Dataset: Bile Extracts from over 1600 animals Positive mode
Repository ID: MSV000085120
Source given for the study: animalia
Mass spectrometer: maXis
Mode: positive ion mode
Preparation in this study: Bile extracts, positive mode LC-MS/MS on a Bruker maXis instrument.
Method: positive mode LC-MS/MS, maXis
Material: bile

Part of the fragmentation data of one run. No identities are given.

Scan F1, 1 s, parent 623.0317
strong, over 30%: 477.988; 540.005; 558.017; 623.032
medium, 10 to 30%: 331.952; 393.970; 413.974; 415.972; 455.987; 475.994
weak, up to 10%: 269.938; 287.949; 289.943; 290.928; 309.953; 311.953; 333.951; 351.958; 353.951; 373.966; 395.965; 457.980; 478.993; 541.007

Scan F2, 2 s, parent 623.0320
strong, over 30%: 477.989; 540.006; 558.016; 623.031
medium, 10 to 30%: 331.953; 351.957; 393.968; 413.977; 415.969; 455.988; 475.993; 541.007
weak, up to 10%: 125.990; 269.935; 289.942; 290.925; 291.937; 329.958; 353.952; 373.968; 457.983; 478.988; 559.015

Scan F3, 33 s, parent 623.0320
strong, over 30%: 477.990; 540.007; 558.017; 623.032
medium, 10 to 30%: 331.954; 393.970; 413.974; 415.971; 455.985; 475.995; 541.009
weak, up to 10%: 247.936; 289.943; 290.926; 291.938; 329.955; 333.949; 351.961; 352.943; 353.957; 373.965; 395.970; 457.988; 478.981; 539.911

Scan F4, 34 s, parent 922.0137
strong, over 30%: 922.012
weak, up to 10%: 160.009; 203.051; 312.952; 492.990; 538.975; 540.810; 621.980; 644.014; 678.976; 737.947; 789.980; 790.997

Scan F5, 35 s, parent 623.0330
strong, over 30%: 477.991; 540.005; 558.017; 623.032
medium, 10 to 30%: 331.951; 351.961; 393.972; 413.977; 415.974; 455.987; 475.993; 541.009
weak, up to 10%: 204.973; 245.934; 269.933; 287.950; 289.943; 291.938; 311.939; 329.955; 352.946; 353.957; 373.967; 457.988; 478.966; 559.027

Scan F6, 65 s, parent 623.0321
strong, over 30%: 477.990; 540.005; 623.032
medium, 10 to 30%: 331.955; 393.969; 413.979; 415.974; 455.989; 475.994; 541.009; 558.016
weak, up to 10%: 204.975; 269.938; 287.948; 289.942; 290.926; 291.938; 333.943; 351.961; 353.956; 373.962; 395.966; 457.980; 478.977; 559.018

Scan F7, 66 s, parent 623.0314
strong, over 30%: 477.989; 540.005; 558.017; 623.031
medium, 10 to 30%: 331.953; 393.970; 413.977; 415.970; 455.990; 475.990; 541.006
weak, up to 10%: 289.943; 291.940; 351.956; 353.950; 373.966; 395.967; 457.979; 478.990; 559.025

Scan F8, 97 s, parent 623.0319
strong, over 30%: 477.987; 540.006; 558.018; 623.031
medium, 10 to 30%: 331.953; 393.971; 413.976; 415.973; 455.989; 475.997; 541.009
weak, up to 10%: 125.990; 247.933; 269.934; 287.948; 289.943; 290.926; 329.955; 333.952; 351.959; 353.954; 373.964; 395.968; 457.977; 478.986

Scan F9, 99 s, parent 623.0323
strong, over 30%: 477.988; 540.007; 558.016; 623.032
medium, 10 to 30%: 331.951; 393.969; 413.975; 415.971; 455.987; 475.992; 541.008
weak, up to 10%: 125.992; 269.936; 287.945; 289.943; 290.926; 291.940; 311.948; 329.957; 333.951; 351.959; 353.959; 395.967; 411.980; 457.980; 478.982

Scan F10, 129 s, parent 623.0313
strong, over 30%: 477.989; 540.007; 558.018; 623.033
medium, 10 to 30%: 331.951; 393.970; 413.977; 415.972; 455.990; 475.994; 541.012
weak, up to 10%: 125.990; 245.936; 269.937; 287.950; 289.943; 290.927; 291.939; 311.945; 329.958; 333.951; 351.956; 352.942; 353.957; 373.964; 395.963; 457.980; 478.987; 559.022

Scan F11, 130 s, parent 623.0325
strong, over 30%: 477.991; 540.007; 558.015; 623.031
medium, 10 to 30%: 331.952; 393.970; 413.973; 415.973; 455.986; 475.994; 541.013
weak, up to 10%: 125.989; 269.937; 289.942; 290.925; 311.949; 329.954; 333.951; 351.957; 353.951; 373.965; 416.964; 457.984; 478.986

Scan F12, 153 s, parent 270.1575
strong, over 30%: 268.146
medium, 10 to 30%: 116.072; 137.034; 138.058; 141.021; 162.095; 167.024; 171.118; 200.112; 228.111; 229.086; 240.142; 242.132; 255.120

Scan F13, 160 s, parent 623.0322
strong, over 30%: 477.988; 540.006; 623.031
medium, 10 to 30%: 331.954; 393.973; 413.976; 415.972; 455.989; 475.993; 541.012; 558.018
weak, up to 10%: 287.944; 289.942; 329.956; 351.957; 373.960; 457.984; 478.983

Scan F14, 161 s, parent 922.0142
strong, over 30%: 301.071; 922.015
weak, up to 10%: 146.073; 156.072; 226.010; 302.078; 303.070; 677.953; 789.978; 790.046

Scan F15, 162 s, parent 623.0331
strong, over 30%: 477.988; 540.006; 558.017; 623.032
medium, 10 to 30%: 331.953; 393.970; 413.977; 415.971; 455.989; 475.996; 541.008
weak, up to 10%: 287.947; 289.943; 290.929; 329.957; 351.960; 353.953; 395.968; 457.974; 478.985

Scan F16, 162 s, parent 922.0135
strong, over 30%: 922.015
medium, 10 to 30%: 301.072
weak, up to 10%: 169.050; 176.068; 187.103; 249.990; 279.090; 300.008; 302.079; 303.073; 316.151; 552.194; 599.913; 600.998; 644.022; 646.103; 677.976; 789.992

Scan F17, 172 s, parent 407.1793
strong, over 30%: 347.123
medium, 10 to 30%: 180.065; 273.124; 301.121; 319.125; 348.129; 407.175
weak, up to 10%: 132.077; 171.092; 201.107; 204.069; 206.081; 228.109; 231.107; 237.106; 241.078; 246.055; 253.106; 255.079; 257.099; 259.111; 262.098; 272.116; 273.097; 274.108; 301.075; 301.162; 303.143; 321.120; 329.103; 347.039; 349.134; 365.100; 365.139; 366.135; 389.151

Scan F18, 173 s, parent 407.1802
strong, over 30%: 347.124
medium, 10 to 30%: 213.102; 273.126; 301.118; 348.128; 407.178
weak, up to 10%: 153.079; 185.110; 214.112; 229.098; 231.110; 241.097; 242.084; 245.092; 245.134; 272.117; 273.077; 274.130; 291.099; 319.133; 339.227; 347.037; 365.115

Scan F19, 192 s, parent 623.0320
strong, over 30%: 477.987; 540.005; 558.017; 623.032
medium, 10 to 30%: 331.951; 393.969; 413.973; 415.973; 455.986; 475.994; 541.007
weak, up to 10%: 125.990; 204.973; 269.937; 274.934; 287.947; 289.943; 290.927; 291.938; 309.948; 311.945; 329.961; 351.961; 352.943; 353.956; 373.965; 395.970; 416.958; 457.982; 478.985

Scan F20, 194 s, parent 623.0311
strong, over 30%: 477.989; 540.006; 558.017; 623.030
medium, 10 to 30%: 331.953; 351.959; 393.969; 413.975; 415.974; 455.989; 475.992; 541.009
weak, up to 10%: 125.990; 269.937; 287.950; 289.941; 290.927; 291.938; 329.954; 333.946; 352.942; 353.957; 395.968; 457.984; 478.986; 559.022

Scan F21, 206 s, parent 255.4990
strong, over 30%: 152.014; 230.005; 232.001; 243.994
medium, 10 to 30%: 151.006; 213.963; 214.011; 231.009; 232.999; 233.997
weak, up to 10%: 109.010; 119.084; 147.078; 151.979; 153.023; 167.970; 168.043; 193.983; 194.979; 195.988; 197.990; 198.063; 213.003; 214.188; 221.983; 228.030; 229.954; 230.979; 239.979; 244.998

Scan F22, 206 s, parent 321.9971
strong, over 30%: 152.015; 198.006; 243.996
medium, 10 to 30%: 151.009; 188.997; 225.984; 243.110; 256.107; 303.099
weak, up to 10%: 107.074; 123.010; 124.020; 138.057; 147.114; 170.966; 189.959; 199.003; 203.022; 213.969; 223.117; 229.999; 239.145; 242.069; 245.987; 248.989; 249.007; 251.046; 255.100; 255.124; 256.001; 257.090; 257.123; 268.104; 273.111; 275.090; 285.103

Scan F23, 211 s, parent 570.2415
strong, over 30%: 570.243
weak, up to 10%: 117.064; 130.092; 138.056; 147.999; 177.058; 189.119; 233.079; 239.047; 249.111; 258.081; 258.106; 272.112; 298.111; 300.109; 317.118; 335.231; 374.124; 411.255; 457.226; 461.151; 482.234; 498.197; 516.215; 517.238; 534.185; 534.223; 535.220; 536.231; 552.221; 553.242; 554.222; 554.248; 567.283; 568.210; 568.315

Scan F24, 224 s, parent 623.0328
strong, over 30%: 477.988; 540.004; 558.015; 623.031
medium, 10 to 30%: 331.955; 393.969; 413.972; 415.972; 455.986; 475.994; 541.010
weak, up to 10%: 269.935; 287.948; 289.945; 291.940; 309.952; 329.960; 333.946; 351.959; 353.953; 391.976; 457.982; 478.995

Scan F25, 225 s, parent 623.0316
strong, over 30%: 477.988; 540.007; 558.013; 623.032
medium, 10 to 30%: 331.954; 393.969; 413.970; 415.971; 455.987; 475.994; 541.010
weak, up to 10%: 125.989; 269.938; 289.941; 291.942; 311.947; 329.957; 333.949; 351.958; 353.955; 373.963; 395.967; 457.980; 478.976

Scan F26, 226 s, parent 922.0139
strong, over 30%: 922.014
medium, 10 to 30%: 404.173
weak, up to 10%: 126.018; 130.080; 132.104; 177.127; 230.105; 236.047; 275.141; 329.169; 331.205; 331.241; 346.170; 364.173; 387.151; 405.173; 406.173; 426.121; 426.164; 427.130; 438.136; 502.163; 502.258; 503.253; 520.182; 520.273; 538.228; 538.279; 539.293; 677.902; 677.962; 706.173; 780.282; 789.998; 810.254; 825.292

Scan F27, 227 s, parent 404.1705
strong, over 30%: 148.004; 386.156; 404.171
medium, 10 to 30%: 202.018; 233.155; 251.155; 274.040; 299.111; 368.144; 402.125
weak, up to 10%: 119.082; 136.072; 137.060; 147.074; 147.113; 151.112; 153.017; 165.055; 169.109; 179.109; 193.013; 215.180; 229.105; 233.132; 244.005; 249.137; 252.163; 264.197; 273.979; 275.043; 275.090; 275.195; 322.143; 384.133; 387.176; 402.166

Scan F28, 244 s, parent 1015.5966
strong, over 30%: 462.266; 463.269; 480.277
medium, 10 to 30%: 337.252; 464.270; 481.282; 498.287
weak, up to 10%: 338.255; 499.290; 516.297

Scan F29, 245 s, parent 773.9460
strong, over 30%: 462.266; 480.276
medium, 10 to 30%: 337.251; 463.270; 481.279; 498.287; 516.298
weak, up to 10%: 464.268; 499.290

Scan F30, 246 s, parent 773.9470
strong, over 30%: 462.266; 480.276
medium, 10 to 30%: 337.251; 463.270; 481.280; 498.287
weak, up to 10%: 338.255; 464.267; 499.290; 516.298

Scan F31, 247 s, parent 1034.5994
strong, over 30%: 462.266; 463.269; 480.276; 498.286
medium, 10 to 30%: 337.251; 481.280; 499.290; 516.297
weak, up to 10%: 464.267; 482.276; 1031.592; 1032.596

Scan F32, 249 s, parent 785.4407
strong, over 30%: 462.266; 480.276; 538.280
medium, 10 to 30%: 337.254; 463.267; 481.282; 498.288; 502.260; 520.267; 539.284
weak, up to 10%: 338.254; 395.251; 413.263; 464.270; 484.245; 499.293; 516.298; 521.276; 540.285

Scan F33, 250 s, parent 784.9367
strong, over 30%: 462.267; 480.277; 538.280; 539.285
medium, 10 to 30%: 337.253; 463.269; 481.280; 498.284; 520.270
weak, up to 10%: 338.251; 395.250; 413.260; 464.266; 482.284; 484.246; 499.291; 502.255; 516.299; 521.268; 540.283

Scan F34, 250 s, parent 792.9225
strong, over 30%: 462.265; 463.268; 480.278
medium, 10 to 30%: 337.254; 481.280; 498.287; 538.278
weak, up to 10%: 338.256; 463.209; 464.268; 499.291; 500.211; 516.299; 539.281; 554.250

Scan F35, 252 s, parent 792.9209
strong, over 30%: 462.268; 480.275
medium, 10 to 30%: 337.250; 463.269; 481.281; 498.289; 500.214; 538.284
weak, up to 10%: 319.242; 338.254; 464.271; 516.295; 539.281; 554.247

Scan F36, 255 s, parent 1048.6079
strong, over 30%: 462.267; 463.270; 464.279; 480.277; 498.288
medium, 10 to 30%: 337.252; 465.276; 481.281; 482.289; 499.292; 504.314; 516.298; 520.278
weak, up to 10%: 381.311; 385.313; 399.324; 403.315; 476.283; 478.264; 479.270; 483.280; 494.294; 500.289; 505.317; 517.303; 518.296; 522.319; 536.306; 538.281; 538.317

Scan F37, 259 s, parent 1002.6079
strong, over 30%: 464.281; 465.285
medium, 10 to 30%: 466.283; 482.291
weak, up to 10%: 483.295

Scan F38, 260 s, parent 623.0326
strong, over 30%: 477.988; 540.006; 558.015; 623.031
medium, 10 to 30%: 331.954; 393.969; 413.976; 415.970; 455.987; 475.996; 541.009
weak, up to 10%: 287.948; 289.944; 290.926; 351.960; 352.945; 353.957; 373.963; 395.965; 457.983; 478.991; 559.019

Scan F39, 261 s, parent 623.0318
strong, over 30%: 477.988; 540.005; 558.018; 623.032
medium, 10 to 30%: 331.953; 393.970; 413.976; 415.972; 455.985; 475.993; 541.010
weak, up to 10%: 269.938; 287.947; 289.943; 291.940; 351.959; 353.958; 373.966; 457.983; 478.991; 559.016

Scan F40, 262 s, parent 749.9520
strong, over 30%: 464.281
medium, 10 to 30%: 465.285; 482.291
weak, up to 10%: 466.282
